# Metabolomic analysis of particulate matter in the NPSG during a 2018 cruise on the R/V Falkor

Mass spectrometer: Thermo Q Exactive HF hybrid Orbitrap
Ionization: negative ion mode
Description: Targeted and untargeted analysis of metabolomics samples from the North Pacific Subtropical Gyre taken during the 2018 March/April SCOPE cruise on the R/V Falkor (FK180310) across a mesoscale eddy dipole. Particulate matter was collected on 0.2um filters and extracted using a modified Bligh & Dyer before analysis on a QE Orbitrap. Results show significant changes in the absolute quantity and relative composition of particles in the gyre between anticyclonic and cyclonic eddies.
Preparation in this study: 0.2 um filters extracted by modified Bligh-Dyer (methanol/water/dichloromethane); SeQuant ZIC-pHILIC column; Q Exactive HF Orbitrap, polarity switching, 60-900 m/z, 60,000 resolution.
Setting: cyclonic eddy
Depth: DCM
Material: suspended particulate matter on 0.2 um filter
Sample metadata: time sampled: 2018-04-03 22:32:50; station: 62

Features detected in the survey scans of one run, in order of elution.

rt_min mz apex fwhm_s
9.29 108.919 1.9e5 24
9.29 409.986 1.2e5 20
9.29 497.660 1.1e5 13
9.29 659.998 8.6e4 18
9.31 693.337 1.6e5 13
9.31 517.990 1.2e5 17
9.31 500.322 1.1e5 15
9.32 330.482 2.1e5 25
9.32 355.985 1.9e5 21
9.32 696.665 1.8e5 12
9.32 499.657 1.3e5 11
9.32 660.664 1.0e5 8
9.32 730.004 8.4e4 12
9.32 641.665 7.2e4 14
9.34 695.334 2.2e5 16
9.34 694.002 1.9e5 19
9.34 331.480 1.4e5 25
9.34 489.491 9.8e4 24
9.34 136.880 9.1e4 10
9.34 407.989 8.0e4 21
9.34 411.983 7.7e4 12
9.35 838.007 3.2e5 17
9.35 838.672 2.1e5 16
9.35 462.990 1.8e5 26
9.35 783.006 9.9e4 22
9.35 784.338 9.1e4 8
9.35 490.490 8.7e4 23
9.35 382.486 8.0e4 20
9.35 834.679 8.0e4 8
9.35 597.495 7.8e4 24
9.37 836.009 2.8e5 20
9.37 837.341 2.4e5 15
9.37 248.979 1.5e5 8
9.37 623.997 1.1e5 6
9.37 596.496 9.3e4 10
9.37 801.340 9.2e4 5
9.37 783.673 8.6e4 14
9.37 834.013 8.0e4 15
9.40 162.838 6.8e5 4
9.43 62.996 1.5e5 6
9.43 622.998 8.4e4 12
9.46 132.056 7.8e4 4
9.53 60.982 7.8e4 6
9.56 154.017 2.0e5 12
9.57 245.043 7.9e4 10
9.59 136.880 1.2e5 14
9.62 292.073 2.1e5 11
9.62 135.029 8.3e4 13
9.63 126.903 3.8e5 16
9.63 60.983 1.7e5 6
9.65 114.919 3.3e5 17
9.65 242.080 1.6e5 15
9.65 184.007 8.0e4 9
9.67 155.058 3.6e5 19
9.67 252.942 1.7e5 7
9.67 170.913 1.4e5 7
9.68 197.958 1.3e5 7
9.68 263.018 8.7e4 7
9.70 224.812 6.3e5 4
9.70 312.909 5.6e5 6
9.70 226.809 5.1e5 4
9.70 198.954 5.0e5 10
9.70 330.919 4.1e5 6
9.70 222.815 3.4e5 3
9.70 258.921 2.5e5 7
9.70 188.879 2.5e5 5
9.70 186.882 1.9e5 5
9.70 159.905 1.9e5 7
9.70 232.925 1.7e5 8
9.70 336.899 1.6e5 4
9.70 204.848 1.5e5 4
9.70 311.912 1.4e5 4
9.70 154.061 1.1e5 28
9.70 276.932 9.6e4 6
9.70 254.939 8.8e4 6
9.70 294.070 8.6e4 12
9.70 174.077 7.5e4 14
9.70 257.925 7.2e4 6
9.71 94.956 3.0e5 18
9.71 217.930 2.4e5 5
9.71 206.846 2.2e5 4
9.71 108.936 2.2e5 13
9.71 219.927 1.7e5 5
9.71 76.969 1.6e5 6
9.71 208.843 1.6e5 4
9.71 168.916 1.5e5 8
9.71 190.877 1.1e5 5
9.71 329.923 1.1e5 5
9.71 116.024 8.4e4 7
9.71 288.909 7.7e4 6
9.71 212.862 7.6e4 7
9.71 162.842 7.3e4 5
9.73 208.934 6.8e5 7
9.73 136.862 3.2e5 10
9.73 210.931 2.8e5 7
9.73 286.912 2.2e5 7
9.73 93.960 1.2e5 18
9.73 164.839 1.1e5 3
9.73 88.003 7.8e4 50
9.74 197.808 1.8e5 5
9.74 134.894 1.7e5 8
9.74 172.830 9.8e4 27
9.74 61.008 8.7e4 7
9.76 169.833 6.0e5 26
9.76 167.836 4.5e5 25
9.76 171.831 3.0e5 18
9.76 150.950 2.0e5 8
9.76 170.833 1.8e5 17
9.76 65.013 1.3e5 7
9.76 195.810 1.2e5 5
9.76 318.096 1.0e5 6
9.77 132.983 3.3e5 6
9.77 60.869 2.4e5 7
9.77 231.087 2.0e5 44
9.77 227.317 1.3e5 5
9.77 60.974 1.1e5 8
9.77 173.828 9.2e4 6
9.77 171.006 8.8e4 6
9.77 149.046 8.0e4 10
9.77 112.998 7.5e4 18
9.77 138.019 7.3e4 14
9.79 201.077 1.9e5 32
9.79 168.836 1.3e5 20
9.79 61.009 1.1e5 10
9.80 126.002 2.5e5 11
9.80 103.039 1.0e5 45
9.80 152.947 9.3e4 15
9.80 61.024 8.4e4 12
9.80 157.015 8.3e4 23
9.80 88.039 7.7e4 31
9.82 60.967 4.8e5 10
9.82 61.017 3.8e5 11
9.82 133.984 1.5e5 13
9.84 79.956 1.9e5 10
9.84 61.027 1.7e5 10
9.84 162.048 8.7e4 7
9.84 63.999 7.8e4 15
9.85 68.013 2.4e5 13
9.85 173.082 1.6e5 47
9.85 125.899 1.5e5 16
9.85 211.037 1.2e5 7
9.85 271.119 1.0e5 10
9.85 99.019 8.9e4 9
9.87 114.935 2.1e5 14
9.87 61.027 2.0e5 14
9.87 125.010 1.2e5 17
9.87 181.965 1.0e5 17
9.87 178.036 9.2e4 17
9.88 128.031 5.7e5 14
9.88 138.032 2.0e5 8
9.88 249.098 1.2e5 14
9.88 227.320 1.2e5 12
9.88 255.088 7.6e4 12
9.90 219.087 3.1e5 41
9.90 166.054 2.1e5 50
9.90 263.114 1.4e5 44
9.90 80.011 8.0e4 9
9.91 92.959 6.1e5 34
9.91 189.077 2.5e5 44
9.91 247.082 1.1e5 21
9.91 142.916 8.9e4 4
9.93 91.029 4.8e5 11
9.93 121.051 4.3e5 8
9.93 171.067 4.0e5 6
9.93 148.051 3.8e5 8
9.93 118.040 3.4e5 7
9.93 131.035 3.3e5 8
9.93 157.051 3.2e5 18
9.93 130.040 3.1e5 10
9.93 133.051 2.9e5 8
9.93 186.078 2.6e5 6
9.93 122.035 2.5e5 5
9.93 90.009 2.1e5 11
9.93 110.035 2.1e5 7
9.93 147.067 1.9e5 13
9.93 93.008 1.8e5 8
9.93 198.078 1.6e5 16
9.93 146.071 1.6e5 7
9.93 60.980 1.5e5 8
9.93 94.913 1.3e5 16
9.93 144.056 1.2e5 11
9.93 108.019 1.2e5 9
9.93 172.062 1.1e5 17
9.93 160.051 1.1e5 5
9.93 111.055 1.1e5 9
9.93 210.078 1.0e5 9
9.93 133.040 8.1e4 17
9.94 114.019 1.0e5 25
9.96 96.911 1.1e5 14
9.96 121.040 9.9e4 20
9.96 135.944 8.9e4 22
9.96 136.076 7.3e4 12
9.97 267.072 5.3e5 11
9.99 185.082 1.7e5 48
9.99 61.037 1.0e5 6
9.99 127.050 8.8e4 8
10.00 60.983 6.5e5 6
10.00 145.061 5.2e5 12
10.00 134.864 3.1e5 13
10.00 61.027 2.0e5 12
